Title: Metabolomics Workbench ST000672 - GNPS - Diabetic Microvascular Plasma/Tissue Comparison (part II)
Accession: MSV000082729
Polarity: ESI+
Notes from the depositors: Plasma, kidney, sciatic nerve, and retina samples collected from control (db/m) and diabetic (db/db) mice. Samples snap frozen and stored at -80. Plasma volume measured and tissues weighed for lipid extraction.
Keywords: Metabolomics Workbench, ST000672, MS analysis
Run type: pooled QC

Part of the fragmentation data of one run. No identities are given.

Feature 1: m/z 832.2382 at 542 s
147.0651 : 0.01
184.0733 : 0.03
207.0332 : 0.01
221.0834 : 0.05
267.0002 : 0.02
281.0512 : 0.08
295.0987 : 0.01
326.9724 : 0.01
341.0175 : 0.03
355.0696 : 0.27
369.1205 : 0.01
400.9926 : 0.01
415.0373 : 0.03
429.0906 : 0.04
503.1124 : 0.05
575.4999 : 0.01
577.1268 : 0.02
690.6402 : 0.01
829.5864 : 0.01
832.2396 : 1.00

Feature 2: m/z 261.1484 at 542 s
98.9767 : 1.00
99.9788 : 0.37
139.9992 : 0.10
140.0084 : 0.03
141.0037 : 0.36
158.9984 : 0.22
159.0328 : 0.30
160.0017 : 0.15
160.0334 : 0.41
200.0205 : 0.21
200.0684 : 0.17
201.0608 : 0.29
201.1059 : 0.08

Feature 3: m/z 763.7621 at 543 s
59.0626 : 0.03
88.1126 : 0.02
184.0729 : 0.38
185.0751 : 0.07
186.0801 : 0.02
252.2687 : 0.02
264.2677 : 0.15
278.2812 : 0.03
282.2774 : 0.03
616.6346 : 0.06
622.4905 : 0.02
628.6411 : 0.08
646.6436 : 1.00
664.6610 : 0.32
763.7629 : 0.27

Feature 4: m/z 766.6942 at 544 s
88.1127 : 0.02
100.1133 : 0.07
102.1282 : 0.03
184.0721 : 0.26
185.0774 : 0.03
265.2713 : 0.03
339.2916 : 0.04
339.3099 : 0.02
341.2974 : 0.03
577.5139 : 0.03
623.5169 : 0.03
625.5150 : 1.00
647.6409 : 0.02
651.5389 : 0.06
667.6710 : 0.02
706.6325 : 0.02
707.5109 : 0.07
731.6017 : 0.02
749.4902 : 0.03

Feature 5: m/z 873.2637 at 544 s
59.0643 : 0.04
59.0698 : 0.02
184.0723 : 0.57
185.0750 : 0.09
186.0768 : 0.03
197.0771 : 0.02
601.5156 : 0.08
688.6281 : 0.04
786.5850 : 0.72
786.6469 : 0.06
810.4744 : 0.07
814.6718 : 0.07
815.6345 : 0.05
815.6464 : 0.10
815.6951 : 1.00
837.6725 : 0.07
837.7011 : 0.07
855.7677 : 0.07
873.2675 : 0.76

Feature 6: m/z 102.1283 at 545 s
57.0739 : 0.01
58.0679 : 0.06
59.9021 : 0.01
60.0481 : 0.42
60.0846 : 0.41
72.0832 : 0.01
74.0989 : 0.04
102.1299 : 1.00

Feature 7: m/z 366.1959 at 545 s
88.1132 : 0.26
167.0838 : 0.06
173.0459 : 0.02
201.0440 : 0.23
223.1141 : 0.06
279.0951 : 1.00
286.9051 : 0.08
366.1910 : 0.06

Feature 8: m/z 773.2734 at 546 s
147.0633 : 0.04
147.0722 : 0.02
149.0446 : 0.02
184.0714 : 0.12
184.0824 : 0.02
184.0935 : 0.03
207.0257 : 0.01
207.0358 : 0.02
208.0352 : 0.03
221.0759 : 0.02
221.0915 : 0.05
222.0864 : 0.21
281.0439 : 0.10
295.0977 : 0.08
295.1217 : 0.02
296.1001 : 0.04
296.1264 : 0.05
369.1304 : 0.08
370.1164 : 0.06
370.1247 : 0.03
383.2104 : 0.03
444.1468 : 0.01
755.6318 : 0.02
773.2655 : 1.00

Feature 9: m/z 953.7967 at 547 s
59.0631 : 0.01
184.0720 : 0.07
623.4843 : 0.01
627.5311 : 0.01
629.4915 : 0.01
671.5479 : 0.01
673.5342 : 0.01
683.5122 : 0.01
683.5712 : 0.01
816.3279 : 0.01
846.5529 : 0.01
861.6821 : 0.02
862.6796 : 0.01
868.6982 : 0.02
876.6188 : 0.02
893.6946 : 0.01
894.6970 : 0.01
895.7066 : 0.05
935.6762 : 0.01
950.7131 : 0.01
950.7761 : 0.01
953.7913 : 1.00

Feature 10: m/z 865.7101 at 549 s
184.0724 : 0.02
552.4874 : 0.01
552.5405 : 0.01
573.4897 : 0.01
574.4839 : 0.02
574.5068 : 0.01
575.5063 : 0.01
576.5062 : 0.02
577.5302 : 0.01
578.5251 : 0.01
592.4963 : 0.01
682.6450 : 0.07
805.6091 : 0.01
806.5432 : 0.01
806.6394 : 0.12
807.5768 : 0.11
829.7427 : 0.01
830.7329 : 0.06
848.7408 : 0.02
862.9520 : 0.01
865.7067 : 1.00

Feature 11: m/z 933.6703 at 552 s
88.1124 : 0.21
184.0754 : 0.22
578.5173 : 0.20
599.5106 : 0.21
600.5085 : 0.44
603.5084 : 0.16
603.5400 : 0.27
604.5341 : 0.41
604.5634 : 0.13
606.5563 : 0.21
615.4898 : 0.38
616.4919 : 0.47
616.5164 : 0.46
618.5119 : 0.15
627.5385 : 0.22
631.5113 : 0.17
632.4965 : 0.23
633.5048 : 0.30
634.5100 : 0.31
659.5294 : 0.20
846.6918 : 1.00
854.6786 : 0.21
882.7629 : 0.83
898.7162 : 0.14
898.7522 : 0.50
915.7783 : 0.15
916.7076 : 0.16
916.7838 : 0.20

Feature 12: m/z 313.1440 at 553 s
65.0380 : 0.02
65.0442 : 0.01
88.1163 : 0.02
91.0565 : 0.80
98.9725 : 0.03
123.0752 : 0.01
149.0244 : 1.00
183.0962 : 0.02
205.0859 : 0.42
221.1661 : 0.02
222.1348 : 0.02
239.0695 : 0.07
271.9370 : 0.04
295.2624 : 0.02
296.1972 : 0.05
313.1482 : 0.51

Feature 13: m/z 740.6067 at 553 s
184.0748 : 0.02
208.0992 : 0.02
264.1567 : 0.01
269.2250 : 0.01
313.2767 : 0.07
332.2305 : 0.01
551.4912 : 0.01
557.5062 : 0.02
599.5021 : 1.00
625.5127 : 0.08
681.4941 : 0.05
705.5845 : 0.02
722.6986 : 0.06
723.4916 : 0.01
738.1555 : 0.02

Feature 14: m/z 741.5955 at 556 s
313.2793 : 0.01
314.2775 : 0.01
351.3507 : 0.01
463.3820 : 0.01
485.3711 : 0.01
513.3986 : 0.02
571.5100 : 0.01
599.5037 : 0.02
600.5107 : 0.12
626.5491 : 0.02
741.5965 : 1.00

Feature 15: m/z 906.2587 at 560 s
147.0649 : 0.01
207.0321 : 0.01
221.0848 : 0.04
266.9999 : 0.01
281.0516 : 0.05
295.1050 : 0.01
341.0172 : 0.08
355.0697 : 0.13
369.1274 : 0.01
400.9831 : 0.01
415.0336 : 0.01
429.0883 : 0.21
489.0535 : 0.01
503.1034 : 0.02
577.1278 : 0.01
651.1368 : 0.01
889.2273 : 0.01
906.2563 : 1.00

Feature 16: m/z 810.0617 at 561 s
88.1141 : 0.07
125.0037 : 0.09
163.1464 : 0.09
184.0739 : 1.00
185.0779 : 0.03
197.0890 : 0.03
208.0522 : 0.03
251.0919 : 0.04
303.1295 : 0.06
392.2777 : 0.07
439.2319 : 0.02
517.4939 : 0.05
625.5129 : 0.03
626.5839 : 0.24
627.5319 : 0.15
725.5706 : 0.03
727.6288 : 0.10
750.5330 : 0.19
750.5784 : 0.49
750.6050 : 0.10
751.5336 : 0.10
777.5809 : 0.07
793.5726 : 0.10
795.6285 : 0.40

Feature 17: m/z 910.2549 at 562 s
116.1458 : 0.02
184.0742 : 0.01
221.0796 : 0.01
222.0850 : 0.01
223.0820 : 0.01
281.0483 : 0.02
341.0232 : 0.02
342.0133 : 0.01
343.0244 : 0.02
355.0762 : 0.01
356.0668 : 0.04
357.0632 : 0.06
358.0888 : 0.01
359.0706 : 0.01
402.9639 : 0.01
429.0732 : 0.01
430.0863 : 0.02
431.0890 : 0.07
432.0909 : 0.02
433.0898 : 0.02
507.0836 : 0.03
577.5269 : 0.02
599.5063 : 0.02
637.4611 : 0.01
828.5634 : 0.02
835.5660 : 0.02
893.7326 : 0.03
910.2533 : 1.00

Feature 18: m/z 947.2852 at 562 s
59.0609 : 0.03
59.0656 : 0.02
184.0735 : 0.06
520.4963 : 0.01
846.6985 : 0.19
938.1304 : 0.01
947.2841 : 1.00

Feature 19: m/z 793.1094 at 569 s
184.0734 : 1.00
185.0781 : 0.05
494.4190 : 0.04
521.4346 : 0.07
651.5338 : 0.22
652.5370 : 0.17
706.5487 : 0.04
757.8071 : 0.07
791.0456 : 0.03

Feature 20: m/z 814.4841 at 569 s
109.1022 : 0.03
121.1022 : 0.03
123.1174 : 0.03
135.1167 : 0.04
149.1331 : 0.06
163.1485 : 0.04
175.1483 : 0.03
177.1642 : 0.04
181.0867 : 0.03
184.0731 : 0.05
197.0817 : 0.91
198.0853 : 0.40
199.0869 : 0.10
203.1804 : 0.03
231.1017 : 0.03
237.1134 : 0.08
238.1164 : 0.05
263.1274 : 0.04
517.4262 : 0.04
547.4931 : 0.03
573.4867 : 0.07
601.5648 : 0.04
647.4946 : 0.04
715.5590 : 0.07
765.6080 : 0.06
779.6251 : 0.16
796.6305 : 0.08
797.6357 : 1.00

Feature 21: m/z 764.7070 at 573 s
102.1296 : 0.02
184.0742 : 0.04
237.2213 : 0.02
239.2400 : 0.02
257.2126 : 0.02
263.2379 : 0.04
285.2422 : 0.04
311.2571 : 0.02
313.2743 : 0.04
463.3796 : 0.03
465.3945 : 0.50
467.4092 : 0.97
491.4102 : 1.00
493.4256 : 0.99
495.4409 : 0.37
507.4403 : 0.04
519.4429 : 0.70
521.4574 : 0.62
523.4733 : 0.05
547.4719 : 0.68
549.4854 : 0.48
575.5045 : 0.91
577.5193 : 0.08
603.5306 : 0.20
623.5058 : 0.12
729.6458 : 0.02
747.6479 : 0.08
762.2320 : 0.02

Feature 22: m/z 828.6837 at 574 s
149.1332 : 0.01
161.1296 : 0.01
168.0792 : 0.01
184.0744 : 0.01
191.1779 : 0.01
196.0718 : 0.01
203.1817 : 0.01
211.0961 : 0.25
531.4360 : 0.02
531.4584 : 0.01
533.4551 : 0.03
545.4551 : 0.01
557.4610 : 0.03
559.4780 : 0.02
561.4944 : 0.01
571.4717 : 0.03
597.4846 : 0.02
599.5030 : 0.01
600.5014 : 0.01
613.5644 : 0.04
645.4828 : 0.06
769.4814 : 0.08
770.6173 : 0.01
793.6728 : 0.01
795.6439 : 0.01
811.6285 : 0.01
811.6746 : 0.05
828.6908 : 1.00

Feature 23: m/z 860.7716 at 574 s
88.1134 : 0.18
184.0730 : 0.05
545.4611 : 0.01
547.4836 : 0.01
549.4901 : 0.01
573.4953 : 0.02
599.5264 : 0.01
601.5236 : 0.10
603.5385 : 0.02
605.5513 : 0.01
627.5391 : 0.02
673.3913 : 0.01
675.6163 : 0.01
719.6811 : 0.01
758.5454 : 0.01
758.5716 : 0.01
759.5400 : 0.01
759.5610 : 0.01
765.4971 : 0.01
795.5407 : 0.01
795.5686 : 0.01
843.6481 : 0.01
843.7155 : 0.01
843.8110 : 0.01
843.8444 : 0.01
843.8611 : 0.01
857.9539 : 0.01
860.7637 : 1.00

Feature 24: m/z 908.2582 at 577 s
59.0628 : 0.03
184.0764 : 0.01
221.0842 : 0.02
281.0549 : 0.02
283.0474 : 0.02
341.0141 : 0.02
341.0306 : 0.01
343.0110 : 0.02
355.0694 : 0.05
356.0682 : 0.03
357.0642 : 0.04
429.0871 : 0.09
430.0942 : 0.07
431.0910 : 0.07
599.5005 : 0.02
625.5176 : 0.01
627.5345 : 0.02
806.5662 : 0.03
807.5446 : 0.02
807.5786 : 0.06
821.6009 : 0.01
823.6650 : 0.05
848.5559 : 0.03
891.2439 : 0.02
891.7117 : 0.03
891.7413 : 0.01
899.6274 : 0.01
908.2581 : 1.00

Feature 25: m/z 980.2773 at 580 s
147.0643 : 0.01
207.0315 : 0.01
221.0830 : 0.03
267.0001 : 0.01
281.0494 : 0.08
291.2303 : 0.01
295.1006 : 0.01
341.0156 : 0.05
355.0711 : 0.08
369.1218 : 0.01
415.0314 : 0.03
429.0882 : 0.10
474.9911 : 0.01
489.0479 : 0.01
503.1080 : 0.08
655.4747 : 0.01
822.6761 : 0.01
895.7008 : 0.01
945.6714 : 0.01
945.7648 : 0.01
947.1942 : 0.01
963.2377 : 0.01
963.2684 : 0.01
963.7335 : 0.11
980.2704 : 1.00

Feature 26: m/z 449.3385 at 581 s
59.0634 : 0.66
84.0816 : 0.05
102.1280 : 0.05
366.2055 : 0.07
449.3448 : 1.00

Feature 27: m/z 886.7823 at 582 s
88.1134 : 0.16
184.0706 : 0.01
549.5035 : 0.01
573.4850 : 0.01
575.5051 : 0.09
575.5413 : 0.01
627.5155 : 0.01
629.5641 : 0.01
828.6580 : 0.01
869.7034 : 0.02
869.7385 : 0.01
883.9291 : 0.01
883.9635 : 0.01
886.7756 : 1.00

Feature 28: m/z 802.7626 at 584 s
184.0735 : 0.95
185.0733 : 0.14
262.2522 : 0.24
264.2659 : 0.26
280.2621 : 0.05
488.4839 : 0.06
500.4904 : 0.16
502.5072 : 0.14
518.4897 : 0.79
520.5079 : 1.00
529.4209 : 0.17
535.4747 : 0.10
537.4875 : 0.10
561.4904 : 0.07
602.5853 : 0.17
619.4799 : 0.07
627.5246 : 0.17
743.4270 : 0.05
743.4655 : 0.06
784.5656 : 0.05
784.6736 : 0.17
784.8103 : 0.09
785.6076 : 0.04
785.6709 : 0.04
800.1451 : 0.08
802.7516 : 0.57

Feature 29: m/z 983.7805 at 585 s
59.0625 : 0.03
184.0728 : 0.06
281.0509 : 0.02
282.0442 : 0.01
341.0168 : 0.02
357.0677 : 0.01
431.0947 : 0.01
548.4615 : 0.01
563.5391 : 0.01
619.4921 : 0.01
627.5381 : 0.01
685.5727 : 0.01
699.5702 : 0.01
864.7038 : 0.02
898.6649 : 0.04
898.7075 : 0.14
906.6228 : 0.01
920.6136 : 0.01
923.6147 : 0.01
923.6667 : 0.08
923.7086 : 0.01
924.6736 : 0.02
925.7364 : 0.02
948.7704 : 0.01
948.8339 : 0.02
966.7110 : 0.04
966.7578 : 0.04
983.7851 : 1.00

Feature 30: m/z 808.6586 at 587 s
59.0639 : 0.01
184.0741 : 0.10
185.0769 : 0.01
186.0795 : 0.01
208.0970 : 0.01
210.1138 : 0.02
264.1605 : 0.01
468.3549 : 0.01
536.4125 : 0.01
625.5026 : 0.01
749.4994 : 0.01
808.6567 : 1.00
